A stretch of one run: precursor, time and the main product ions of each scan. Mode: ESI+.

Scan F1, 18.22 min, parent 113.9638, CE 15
112.463 / 100%

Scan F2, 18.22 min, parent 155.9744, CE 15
110.946 / 100%
112.976 / 27%
113.965 / 26%
114.948 / 91%
146.002 / 31%

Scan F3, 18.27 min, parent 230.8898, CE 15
106.006 / 38%
128.912 / 47%
128.943 / 42%
130.901 / 57%
132.081 / 43%
132.904 / 53%
134.084 / 81%
134.846 / 33%
135.115 / 61%
141.957 / 27%
147.921 / 89%
148.907 / 47%
148.912 / 59%
148.918 / 39%
148.928 / 100%
150.911 / 64%
151.059 / 31%
158.933 / 54%
159.079 / 35%
160.937 / 25%
173.924 / 29%
173.929 / 29%
175.073 / 25%
175.927 / 25%
176.908 / 35%
184.931 / 25%
190.870 / 42%
192.939 / 97%
194.935 / 31%
196.935 / 44%
198.929 / 31%
200.086 / 49%
213.090 / 28%
214.917 / 36%
215.952 / 68%
220.887 / 53%

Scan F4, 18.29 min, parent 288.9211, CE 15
109.874 / 31%
109.941 / 38%
112.906 / 28%
123.913 / 39%
155.963 / 31%
156.889 / 53%
159.093 / 59%
164.862 / 64%
164.912 / 31%
168.951 / 50%
172.859 / 100%
175.913 / 53%
178.905 / 65%
189.845 / 33%
193.805 / 55%
195.875 / 32%
195.990 / 69%
197.873 / 31%
202.896 / 41%
212.832 / 34%
214.829 / 72%
214.931 / 39%
215.895 / 33%
218.867 / 49%
218.947 / 31%
220.932 / 40%
227.076 / 59%
229.870 / 30%
235.105 / 59%
237.738 / 59%
240.983 / 35%
255.857 / 30%
259.028 / 45%
267.065 / 34%
272.861 / 41%
274.803 / 47%

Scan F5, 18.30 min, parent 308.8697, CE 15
124.958 / 12%
134.914 / 16%
141.918 / 16%
158.908 / 20%
167.053 / 12%
174.885 / 13%
178.908 / 15%
179.004 / 12%
188.907 / 11%
190.994 / 17%
192.866 / 11%
196.915 / 13%
204.837 / 9%
205.884 / 16%
207.795 / 10%
207.895 / 19%
209.873 / 100%
210.877 / 26%
219.823 / 19%
224.910 / 31%
224.966 / 12%
227.866 / 16%
229.081 / 17%
232.841 / 15%
236.895 / 26%
246.895 / 18%
247.869 / 14%
249.916 / 12%
252.906 / 27%
254.841 / 15%
278.912 / 22%
286.043 / 13%
288.871 / 30%
289.883 / 17%
292.925 / 16%
297.268 / 16%

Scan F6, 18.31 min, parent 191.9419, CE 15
101.028 / 9%
104.958 / 12%
107.050 / 100%
107.845 / 6%
117.069 / 14%
118.921 / 13%
132.901 / 9%
134.890 / 7%
135.044 / 18%
137.091 / 8%
150.913 / 8%
152.046 / 11%
152.130 / 9%
152.900 / 18%
154.998 / 8%
164.182 / 6%
165.072 / 13%
167.086 / 12%

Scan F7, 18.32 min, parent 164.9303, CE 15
108.155 / 52%
111.092 / 100%
124.541 / 38%
133.015 / 98%
154.065 / 31%

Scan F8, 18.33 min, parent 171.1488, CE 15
104.956 / 50%
109.988 / 40%
113.966 / 47%
120.952 / 60%
122.965 / 35%
130.972 / 29%
138.961 / 27%
138.966 / 64%
142.967 / 81%
145.831 / 22%
154.032 / 21%
154.898 / 34%
157.104 / 100%

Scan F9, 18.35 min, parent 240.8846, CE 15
115.887 / 28%
131.011 / 20%
135.181 / 18%
138.914 / 20%
138.965 / 100%
140.959 / 67%
147.910 / 63%
148.014 / 36%
149.909 / 24%
154.948 / 29%
171.102 / 21%
171.953 / 24%
196.969 / 20%
198.070 / 16%
198.076 / 25%
198.836 / 36%
204.922 / 32%
216.113 / 64%
224.920 / 64%

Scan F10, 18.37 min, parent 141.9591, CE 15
100.955 / 76%
101.521 / 66%
103.054 / 76%
104.011 / 100%

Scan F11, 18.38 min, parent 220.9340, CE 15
102.948 / 25%
105.064 / 24%
108.962 / 61%
116.967 / 21%
118.918 / 100%
120.955 / 54%
126.935 / 48%
132.917 / 33%
134.911 / 86%
138.963 / 44%
140.920 / 50%
140.951 / 36%
142.963 / 37%
147.912 / 23%
148.912 / 34%
151.072 / 30%
154.004 / 30%
156.890 / 64%
156.975 / 51%
158.925 / 37%
158.969 / 24%
162.906 / 31%
165.910 / 29%
179.066 / 38%
180.970 / 20%
181.233 / 51%
182.969 / 81%
184.907 / 44%
186.913 / 44%
191.004 / 33%
195.090 / 21%
200.993 / 49%
206.794 / 27%
206.901 / 34%
207.032 / 20%
219.101 / 59%

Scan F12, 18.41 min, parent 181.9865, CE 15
101.977 / 56%
118.998 / 100%
165.072 / 56%
167.060 / 56%
168.955 / 68%

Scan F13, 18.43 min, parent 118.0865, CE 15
102.503 / 100%
102.751 / 47%
104.008 / 65%
115.746 / 49%
118.086 / 67%

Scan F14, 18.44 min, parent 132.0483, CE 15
101.636 / 100%
114.039 / 9%
117.746 / 33%
124.282 / 7%

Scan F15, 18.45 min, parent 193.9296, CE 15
107.050 / 11%
108.054 / 16%
114.945 / 25%
118.918 / 55%
118.923 / 18%
120.952 / 16%
132.964 / 21%
134.893 / 100%
135.046 / 79%
135.897 / 11%
136.047 / 14%
136.935 / 22%
138.960 / 17%
140.957 / 16%
146.917 / 11%
149.914 / 11%
152.903 / 13%
154.911 / 17%

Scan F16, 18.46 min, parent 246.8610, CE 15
100.926 / 12%
112.900 / 19%
118.916 / 18%
139.009 / 28%
140.917 / 25%
142.157 / 15%
142.922 / 23%
142.978 / 15%
144.868 / 14%
144.915 / 53%
144.920 / 26%
146.099 / 10%
149.909 / 17%
156.887 / 11%
156.892 / 13%
160.913 / 36%
166.900 / 13%
167.915 / 15%
167.920 / 14%
168.928 / 16%
169.946 / 10%
180.007 / 18%
182.044 / 10%
182.926 / 15%
182.942 / 14%
185.022 / 14%
188.901 / 16%
188.908 / 100%
189.910 / 21%
192.978 / 12%
198.931 / 18%
202.076 / 11%
206.915 / 43%
208.915 / 12%
214.854 / 20%
219.837 / 17%

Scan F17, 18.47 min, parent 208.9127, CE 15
106.952 / 12%
109.971 / 17%
116.945 / 23%
120.953 / 16%
122.949 / 46%
122.958 / 19%
124.946 / 28%
128.948 / 32%
130.896 / 19%
132.904 / 100%
133.040 / 25%
133.902 / 13%
134.894 / 30%
134.904 / 21%
140.051 / 13%
140.969 / 17%
145.062 / 14%
147.901 / 23%
148.910 / 20%
150.915 / 88%
151.035 / 48%
152.905 / 41%
157.993 / 27%
166.162 / 26%
166.961 / 21%
167.072 / 19%
167.960 / 74%
168.948 / 23%
174.851 / 13%
175.921 / 29%
180.972 / 25%
184.969 / 46%
190.070 / 17%
193.051 / 26%
194.089 / 12%
201.019 / 17%

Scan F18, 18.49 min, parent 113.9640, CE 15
100.227 / 100%

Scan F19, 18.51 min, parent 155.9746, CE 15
109.039 / 100%
113.965 / 66%
114.047 / 17%
114.962 / 25%
117.012 / 23%
140.949 / 18%
141.075 / 35%

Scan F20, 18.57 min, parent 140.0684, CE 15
102.014 / 100%
140.070 / 83%

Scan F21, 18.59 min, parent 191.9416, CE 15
106.954 / 15%
107.050 / 93%
108.928 / 9%
118.899 / 10%
118.920 / 13%
119.944 / 7%
123.072 / 10%
124.963 / 15%
128.062 / 18%
132.903 / 33%
134.894 / 45%
135.045 / 100%
136.050 / 11%
136.894 / 9%
136.930 / 18%
136.935 / 12%
144.925 / 25%
146.059 / 23%
150.916 / 10%
152.900 / 12%
152.904 / 10%
152.911 / 19%
174.024 / 13%
174.855 / 25%

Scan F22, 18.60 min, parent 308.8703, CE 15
102.930 / 18%
108.046 / 24%
139.915 / 14%
144.868 / 23%
156.887 / 18%
160.070 / 27%
162.940 / 27%
187.853 / 25%
188.917 / 21%
196.865 / 17%
204.869 / 25%
207.881 / 29%
208.934 / 22%
209.873 / 100%
210.884 / 33%
211.841 / 16%
211.879 / 17%
214.831 / 34%
214.884 / 17%
218.881 / 15%
220.887 / 26%
222.921 / 16%
224.917 / 27%
224.926 / 34%
231.860 / 15%
242.900 / 22%
246.870 / 22%
246.906 / 24%
250.899 / 39%
251.016 / 19%
260.887 / 31%
268.909 / 24%
272.855 / 34%
276.897 / 19%
286.826 / 18%
289.852 / 23%

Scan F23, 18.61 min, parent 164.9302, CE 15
109.901 / 43%
112.970 / 100%
121.074 / 40%
133.016 / 43%
134.992 / 45%
147.898 / 65%

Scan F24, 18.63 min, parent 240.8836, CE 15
116.094 / 55%
118.916 / 32%
118.921 / 17%
121.092 / 23%
124.895 / 19%
124.929 / 36%
127.835 / 17%
128.896 / 19%
132.909 / 30%
133.912 / 17%
136.138 / 22%
137.870 / 18%
138.903 / 22%
138.973 / 33%
142.073 / 17%
142.889 / 22%
143.953 / 25%
144.916 / 35%
145.031 / 26%
149.906 / 18%
153.066 / 23%
157.127 / 19%
157.875 / 23%
160.897 / 18%
165.913 / 24%
180.916 / 17%
182.002 / 26%
198.936 / 20%
202.925 / 100%
208.909 / 41%
209.024 / 48%
217.073 / 22%
224.119 / 23%
224.911 / 18%

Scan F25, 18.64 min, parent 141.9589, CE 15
104.009 / 100%
105.015 / 10%
126.262 / 48%

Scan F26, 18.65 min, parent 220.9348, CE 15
116.922 / 53%
118.920 / 77%
122.949 / 100%
126.932 / 30%
132.905 / 79%
133.017 / 64%
134.909 / 81%
134.915 / 72%
136.015 / 38%
138.978 / 55%
140.953 / 49%
140.961 / 55%
142.949 / 66%
145.893 / 77%
145.912 / 60%
148.907 / 60%
162.042 / 47%
162.973 / 43%
165.912 / 70%
168.104 / 87%
170.933 / 40%
181.095 / 51%
182.982 / 72%
186.912 / 30%
192.848 / 64%
192.951 / 55%
207.037 / 34%

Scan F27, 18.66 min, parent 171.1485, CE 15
108.960 / 100%
112.963 / 22%
113.954 / 28%
114.948 / 51%
122.970 / 29%
133.924 / 25%

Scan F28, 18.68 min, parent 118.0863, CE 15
102.442 / 24%
104.682 / 45%
113.917 / 28%
118.088 / 100%

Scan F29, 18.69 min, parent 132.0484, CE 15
118.140 / 20%
132.046 / 100%

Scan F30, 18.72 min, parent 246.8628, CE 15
100.951 / 26%
111.906 / 17%
116.921 / 32%
118.918 / 73%
130.921 / 15%
132.903 / 56%
132.917 / 60%
134.912 / 15%
135.092 / 17%
143.082 / 18%
143.878 / 15%
144.913 / 100%
144.918 / 72%
146.906 / 16%
149.906 / 15%
150.917 / 21%
152.924 / 29%
160.907 / 35%
160.912 / 39%
162.906 / 38%
164.923 / 30%
165.927 / 21%
167.914 / 15%
168.924 / 18%
170.932 / 15%
173.903 / 26%
178.921 / 18%
180.921 / 19%
180.934 / 40%
186.909 / 17%
188.904 / 20%
203.932 / 20%
206.911 / 26%
206.985 / 16%
216.939 / 15%
230.115 / 17%

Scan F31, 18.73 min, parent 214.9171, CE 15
103.939 / 29%
104.939 / 33%
105.070 / 30%
106.952 / 90%
112.921 / 46%
116.931 / 54%
118.918 / 41%
118.922 / 48%
124.967 / 85%
140.915 / 62%
140.959 / 100%
150.103 / 42%
150.954 / 35%
176.928 / 65%
183.037 / 73%
191.046 / 79%
192.972 / 69%

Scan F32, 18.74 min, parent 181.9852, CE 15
104.959 / 100%
113.963 / 23%
124.939 / 20%
142.076 / 46%
154.067 / 44%
157.077 / 35%
166.957 / 43%

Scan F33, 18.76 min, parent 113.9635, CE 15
104.731 / 100%

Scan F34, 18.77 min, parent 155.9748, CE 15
111.971 / 60%
113.116 / 63%
113.965 / 100%
114.950 / 22%
128.062 / 22%
140.859 / 66%
142.073 / 25%
142.972 / 69%

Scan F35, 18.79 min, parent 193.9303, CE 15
107.049 / 100%
108.043 / 29%
111.983 / 37%
114.950 / 27%
118.919 / 21%
118.922 / 53%
120.953 / 84%
134.898 / 15%
135.043 / 16%
138.966 / 28%
148.905 / 34%
149.960 / 20%
152.902 / 33%
153.167 / 21%
155.000 / 15%
156.974 / 26%
158.902 / 26%
165.106 / 26%

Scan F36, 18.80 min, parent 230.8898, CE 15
102.941 / 17%
103.956 / 48%
119.897 / 12%
128.872 / 14%
132.904 / 100%
134.893 / 31%
135.013 / 21%
140.918 / 16%
146.921 / 16%
148.920 / 16%
149.905 / 21%
150.914 / 18%
166.929 / 42%
168.922 / 31%
169.924 / 19%
179.105 / 44%
191.917 / 23%
191.956 / 36%
193.933 / 27%
194.936 / 15%
198.928 / 63%

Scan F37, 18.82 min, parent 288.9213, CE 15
111.903 / 30%
118.974 / 32%
127.868 / 23%
128.873 / 44%
130.872 / 36%
144.867 / 25%
145.877 / 32%
145.882 / 15%
165.911 / 14%
166.942 / 14%
170.912 / 16%
172.863 / 65%
173.863 / 36%
182.891 / 24%
182.928 / 41%
187.884 / 18%
191.869 / 14%
192.873 / 40%
195.873 / 20%
196.875 / 22%
196.919 / 67%
201.951 / 26%
202.892 / 21%
210.878 / 15%
214.830 / 43%
214.879 / 100%
219.900 / 17%
225.254 / 15%
228.854 / 18%
229.874 / 21%
230.291 / 17%
239.279 / 16%
247.029 / 22%
249.046 / 19%
251.050 / 23%
269.057 / 28%

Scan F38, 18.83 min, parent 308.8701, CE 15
100.950 / 23%
108.859 / 23%
145.932 / 18%
146.942 / 20%
151.873 / 17%
156.887 / 25%
178.907 / 23%
186.912 / 20%
188.877 / 17%
196.876 / 27%
196.887 / 40%
198.892 / 17%
208.880 / 32%
209.874 / 100%
215.832 / 26%
222.941 / 20%
224.886 / 18%
226.088 / 24%
229.903 / 21%
232.899 / 20%
233.846 / 18%
244.945 / 28%
248.994 / 20%
250.908 / 34%
252.899 / 30%
252.910 / 27%
254.840 / 25%
264.862 / 24%
265.116 / 18%
266.899 / 27%
271.848 / 20%
281.718 / 57%
288.315 / 28%
288.948 / 20%
289.858 / 24%
303.857 / 19%

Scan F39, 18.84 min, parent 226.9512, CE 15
104.123 / 26%
104.960 / 39%
119.059 / 46%
120.977 / 14%
123.047 / 36%
128.907 / 13%
132.903 / 71%
138.932 / 13%
138.965 / 26%
144.918 / 28%
144.927 / 16%
148.909 / 50%
149.042 / 16%
149.909 / 100%
150.914 / 14%
152.103 / 42%
156.888 / 12%
166.918 / 30%
167.915 / 24%
167.923 / 35%
171.116 / 33%
172.035 / 19%
173.064 / 60%
173.919 / 15%
175.024 / 16%
176.957 / 21%
185.013 / 27%
187.947 / 19%
192.981 / 22%
194.910 / 15%
209.935 / 13%
213.112 / 20%
224.116 / 12%

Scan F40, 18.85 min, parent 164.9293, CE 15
105.005 / 33%
136.018 / 43%
164.931 / 100%

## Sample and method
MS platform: Waters SYNAPT G2-S
